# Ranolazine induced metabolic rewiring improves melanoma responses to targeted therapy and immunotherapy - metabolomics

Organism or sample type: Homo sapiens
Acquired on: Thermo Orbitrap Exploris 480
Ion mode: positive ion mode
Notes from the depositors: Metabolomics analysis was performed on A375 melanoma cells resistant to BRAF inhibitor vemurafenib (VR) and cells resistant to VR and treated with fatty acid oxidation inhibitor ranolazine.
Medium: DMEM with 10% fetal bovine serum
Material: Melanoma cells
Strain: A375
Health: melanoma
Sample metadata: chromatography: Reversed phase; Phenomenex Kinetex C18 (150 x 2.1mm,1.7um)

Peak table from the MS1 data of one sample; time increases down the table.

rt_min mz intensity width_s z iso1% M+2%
3.33 565.429 1.3e5 4 2 83 -
3.33 718.575 1.2e5 4 1 59 -
3.33 96.056 1.2e5 4 - - -
3.33 836.617 1.2e5 4 1 52 -
3.33 376.342 1.1e5 2 - - -
3.33 84.621 1.1e5 3 - - -
3.33 718.539 1.0e5 5 1 45 -
3.33 768.589 9.7e4 4 1 53 -
3.33 812.617 9.6e4 4 1 51 -
3.33 87.401 9.2e4 3 - - -
3.33 763.594 8.6e4 4 - - -
3.33 701.559 6.8e4 3 1 42 -
3.33 538.520 5.7e4 4 1 27 -
3.33 800.617 5.0e4 4 1 55 -
3.33 804.554 4.9e4 4 1 67 -
3.33 770.606 4.7e4 3 - - -
3.33 820.622 4.6e4 3 - - -
3.33 732.554 4.5e4 3 - - -
3.33 406.788 4.5e4 5 2 55 -
3.34 386.275 2.1e5 4 2 48 -
3.34 784.586 1.0e5 3 - - -
3.34 267.268 8.5e4 3 - - -
3.34 678.507 7.7e4 4 1 43 -
3.34 248.649 5.5e4 5 - - -
3.34 721.558 5.0e4 2 - - -
3.35 268.661 5.3e4 7 2 37 -
3.35 248.148 1.8e5 10 - - -
3.35 560.501 7.5e4 3 1 39 -
3.38 163.098 4.8e5 5 - - -
3.40 140.068 1.3e5 22 - - -
3.40 125.107 7.5e4 4 - - -
3.40 196.156 6.3e4 2 - - -
3.40 110.522 4.4e4 1 - - -
3.41 70.065 1.1e5 3 - - -
3.41 81.046 5.7e4 1 - - -
3.41 227.410 6.1e4 4 - - -
3.45 647.392 6.8e5 8 1 41 10
3.45 284.295 1.5e5 5 1 21 -
3.45 663.366 1.4e5 5 1 33 -
3.45 704.452 6.9e4 6 - - -
3.45 693.398 6.0e4 4 1 42 -
3.46 144.982 4.7e5 9 - - -
3.47 202.109 1.3e5 3 - - -
3.47 146.980 2.1e5 9 - - -
3.48 114.074 1.3e5 6 - - -
3.48 100.063 1.2e5 2 - - -
3.49 87.092 7.0e5 2 - - -
3.49 128.118 5.7e5 2 - - -
3.49 97.076 4.4e5 2 1 6 -
3.49 95.061 3.1e5 3 1 5 -
3.49 122.071 2.8e5 2 - - -
3.49 98.071 2.1e5 2 - - -
3.49 99.092 1.9e5 2 - - -
3.49 113.107 1.8e5 2 - - -
3.49 169.145 1.1e5 3 - - -
3.49 114.103 9.8e4 2 - - -
3.49 154.134 8.9e4 2 - - -
3.49 125.107 8.9e4 4 - - -
3.49 135.079 8.5e4 2 - - -
3.49 120.056 7.8e4 1 - - -
3.49 100.039 7.6e4 3 - - -
3.49 142.134 5.3e4 2 - - -
3.49 71.060 4.4e4 9 - - -
3.49 126.103 4.9e5 2 1 4 -
3.49 111.092 4.2e5 2 1 6 5
3.49 112.087 3.6e5 1 1 6 -
3.49 136.087 2.3e5 2 - - -
3.49 70.065 1.8e5 2 - - -
3.49 138.103 1.7e5 2 - - -
3.49 140.118 1.4e5 2 - - -
3.49 109.076 1.1e5 3 - - -
3.49 72.081 1.1e5 2 - - -
3.49 175.098 7.4e4 5 - - -
3.49 101.107 7.2e4 2 - - -
3.49 152.082 6.2e4 2 - - -
3.50 739.606 4.8e4 2 1 42 -
3.53 381.298 1.1e5 4 - - -
3.54 87.092 8.0e5 4 1 5 -
3.54 163.098 7.4e5 7 1 8 -
3.54 107.061 2.5e5 5 - - -
3.54 70.065 1.7e5 2 - - -
3.54 82.053 1.6e5 4 - - -
3.54 100.059 1.4e5 2 - - -
3.54 108.068 1.3e5 1 - - -
3.54 100.063 1.2e5 2 - - -
3.54 96.056 1.1e5 2 - - -
3.54 121.064 1.1e5 2 - - -
3.54 125.107 1.1e5 1 - - -
3.54 148.087 9.8e4 3 - - -
3.54 174.090 7.4e4 12 - - -
3.54 112.063 5.5e4 5 - - -
3.55 167.093 1.3e5 20 - - -
3.55 681.448 9.0e4 2 1 46 -
3.55 683.464 7.7e4 2 - - -
3.55 724.490 5.9e4 3 - - -
3.56 635.335 6.5e5 2 1 45 7
3.56 640.421 6.4e5 2 1 38 -
3.56 68.818 2.5e5 2 - - -
3.56 68.268 1.4e5 2 - - -
3.56 594.494 1.2e5 2 1 27 -
